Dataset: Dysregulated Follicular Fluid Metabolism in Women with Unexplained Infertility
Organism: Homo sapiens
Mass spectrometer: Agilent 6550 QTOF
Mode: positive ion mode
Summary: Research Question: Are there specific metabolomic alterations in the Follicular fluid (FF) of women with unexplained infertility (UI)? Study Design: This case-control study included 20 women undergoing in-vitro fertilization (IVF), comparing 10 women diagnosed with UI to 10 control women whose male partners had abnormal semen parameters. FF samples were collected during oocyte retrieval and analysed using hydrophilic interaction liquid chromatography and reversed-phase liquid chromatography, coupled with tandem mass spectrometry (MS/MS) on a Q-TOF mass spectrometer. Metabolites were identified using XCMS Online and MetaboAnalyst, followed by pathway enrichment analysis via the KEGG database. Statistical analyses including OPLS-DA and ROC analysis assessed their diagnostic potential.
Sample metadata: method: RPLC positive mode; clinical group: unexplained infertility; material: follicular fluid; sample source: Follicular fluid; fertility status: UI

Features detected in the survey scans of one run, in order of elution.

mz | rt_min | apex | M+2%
115.075 | 18.76 | 4.7e2 | -
156.032 | 18.76 | 3.9e2 | -
221.111 | 18.76 | 3.8e2 | -
181.121 | 18.76 | 3.7e2 | -
161.011 | 18.76 | 3.5e2 | -
198.005 | 18.76 | 3.2e2 | -
149.068 | 18.78 | 8.2e2 | -
153.060 | 18.78 | 5.9e2 | -
145.068 | 18.78 | 5.5e2 | -
132.901 | 18.78 | 3.7e2 | -
222.111 | 18.79 | 5.6e2 | -
133.100 | 18.79 | 5.4e2 | -
281.245 | 18.79 | 3.8e2 | -
199.047 | 18.79 | 3.5e2 | -
265.059 | 18.79 | 3.4e2 | -
108.044 | 18.83 | 8.5e2 | -
384.331 | 18.83 | 3.3e2 | -
233.078 | 18.83 | 3.3e2 | -
191.940 | 18.83 | 2.5e2 | -
120.087 | 18.84 | 6.3e2 | -
120.102 | 18.84 | 4.5e2 | -
134.069 | 18.84 | 4.2e2 | -
161.068 | 18.86 | 4.2e2 | -
419.313 | 18.86 | 4.2e2 | -
125.069 | 18.88 | 8.5e2 | -
237.062 | 18.88 | 6.2e2 | -
452.878 | 18.88 | 4.0e2 | -
265.251 | 18.88 | 3.9e2 | -
115.086 | 18.88 | 3.9e2 | -
174.112 | 18.88 | 3.5e2 | -
362.699 | 18.88 | 3.1e2 | -
189.068 | 18.88 | 2.6e2 | -
160.055 | 18.91 | 6.1e2 | -
163.073 | 18.91 | 5.0e2 | -
164.920 | 18.91 | 4.6e2 | -
109.028 | 18.91 | 4.6e2 | -
133.065 | 18.91 | 4.1e2 | -
256.819 | 18.91 | 3.5e2 | -
193.082 | 18.91 | 3.4e2 | -
263.235 | 18.91 | 3.1e2 | -
190.935 | 18.94 | 4.5e2 | -
310.758 | 18.94 | 4.1e2 | -
201.099 | 18.94 | 3.2e2 | -
240.027 | 18.94 | 2.3e2 | -
192.017 | 18.96 | 5.3e2 | -
333.102 | 18.96 | 4.2e2 | -
240.054 | 18.96 | 3.3e2 | -
300.914 | 18.98 | 4.0e2 | -
211.068 | 18.98 | 3.7e2 | -
150.983 | 18.98 | 3.5e2 | -
231.084 | 18.98 | 3.1e2 | -
243.923 | 18.99 | 4.0e2 | -
158.081 | 18.99 | 2.8e2 | -
173.998 | 19.03 | 4.4e2 | -
166.085 | 19.03 | 4.4e2 | -
184.027 | 19.03 | 3.6e2 | -
114.064 | 19.04 | 9.6e2 | -
221.112 | 19.04 | 3.9e2 | -
117.070 | 19.06 | 7.2e2 | -
187.061 | 19.06 | 6.6e2 | -
148.040 | 19.06 | 5.0e2 | -
118.065 | 19.06 | 5.0e2 | -
197.076 | 19.06 | 4.2e2 | -
191.083 | 19.06 | 3.9e2 | -
115.074 | 19.08 | 6.5e2 | -
146.064 | 19.08 | 5.8e2 | -
166.050 | 19.08 | 5.7e2 | -
310.759 | 19.08 | 4.6e2 | -
237.059 | 19.08 | 3.4e2 | -
147.114 | 19.08 | 3.3e2 | -
160.053 | 19.11 | 5.8e2 | -
236.065 | 19.11 | 3.8e2 | -
252.899 | 19.11 | 3.8e2 | -
162.053 | 19.14 | 9.6e2 | -
181.083 | 19.14 | 8.3e2 | -
130.085 | 19.14 | 5.8e2 | -
199.093 | 19.14 | 4.9e2 | -
179.105 | 19.14 | 4.7e2 | -
364.721 | 19.14 | 4.0e2 | -
316.968 | 19.14 | 2.8e2 | -
165.055 | 19.16 | 4.6e2 | -
140.069 | 19.16 | 4.5e2 | -
137.132 | 19.16 | 4.0e2 | -
360.702 | 19.16 | 3.6e2 | -
150.054 | 19.16 | 3.4e2 | -
158.116 | 19.16 | 3.4e2 | -
158.019 | 19.16 | 3.3e2 | -
114.015 | 19.18 | 6.7e2 | -
149.095 | 19.19 | 5.8e2 | -
284.293 | 19.22 | 4.4e2 | -
172.988 | 19.22 | 4.2e2 | -
144.997 | 19.22 | 3.5e2 | -
147.045 | 19.24 | 1.5e3 | -
123.116 | 19.24 | 5.5e2 | -
147.023 | 19.24 | 3.3e2 | -
134.061 | 19.26 | 6.1e2 | -
147.114 | 19.26 | 3.4e2 | -
140.034 | 19.27 | 5.6e2 | -
171.112 | 19.27 | 4.5e2 | -
128.070 | 19.31 | 8.9e2 | -
